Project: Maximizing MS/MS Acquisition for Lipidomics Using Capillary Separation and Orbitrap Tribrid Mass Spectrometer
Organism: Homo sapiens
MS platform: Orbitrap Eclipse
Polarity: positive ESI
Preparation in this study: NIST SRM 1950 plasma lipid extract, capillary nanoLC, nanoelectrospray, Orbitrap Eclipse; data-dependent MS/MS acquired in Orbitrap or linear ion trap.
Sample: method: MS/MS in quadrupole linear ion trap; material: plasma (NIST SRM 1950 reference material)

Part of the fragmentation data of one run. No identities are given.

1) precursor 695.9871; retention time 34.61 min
strong at m/z 149.071 166.970 221.039 225.114 225.910 238.958 239.991 295.080 298.905 299.919 369.043 370.110 634.945.
medium at m/z 222.063.

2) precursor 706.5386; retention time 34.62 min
strong at m/z 184.042.
medium at m/z 185.038.
weak at m/z 186.111.

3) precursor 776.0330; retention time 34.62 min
strong at m/z 402.898 428.871 443.824 470.862 485.843 513.003 544.853 580.997 594.032 607.977 718.059.
medium at m/z 358.947 516.794 555.149.

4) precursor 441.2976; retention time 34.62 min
strong at m/z 99.031.
medium at m/z 158.949 352.103 381.367.
weak at m/z 71.078 81.071 83.065 102.109 111.059 153.063 181.038 247.204 315.239 384.907.

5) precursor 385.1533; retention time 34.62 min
strong at m/z 149.039 166.924 220.991 223.078 225.050 227.068 238.909 241.072.
medium at m/z 91.037 225.959 228.830 298.985 301.088 359.108.

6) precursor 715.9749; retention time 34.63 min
strong at m/z 384.692 399.951 426.824 441.804 468.816 483.840 510.909 514.804 578.936 605.989.
medium at m/z 356.948 400.808 542.788 591.837.

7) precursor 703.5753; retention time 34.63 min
strong at m/z 184.016.
medium at m/z 185.103.
weak at m/z 185.996.

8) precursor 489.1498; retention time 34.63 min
strong at m/z 105.034 119.097 122.998 411.151 418.928.
medium at m/z 73.023 149.095 328.217 377.170 392.839 471.088.
weak at m/z 107.041 134.902 400.846.

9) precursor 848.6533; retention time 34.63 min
strong at m/z 184.004.
medium at m/z 221.130 225.019 239.117 665.637.
weak at m/z 148.960 166.878 226.076 226.789 227.092 295.118 297.092 299.026 789.596.

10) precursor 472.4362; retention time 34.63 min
strong at m/z 231.118 356.698 357.114 384.846 445.772.
medium at m/z 96.962 103.064 105.087 110.919 267.213 277.037 371.797 403.061 419.055.

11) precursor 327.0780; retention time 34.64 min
strong at m/z 221.001 224.988 239.004.
medium at m/z 72.988 99.051.
weak at m/z 56.935 91.029 226.996 229.185.

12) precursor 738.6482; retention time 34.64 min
strong at m/z 184.071.
medium at m/z 185.048 599.502.
weak at m/z 185.836 467.331 535.740 628.524 681.533 722.802.
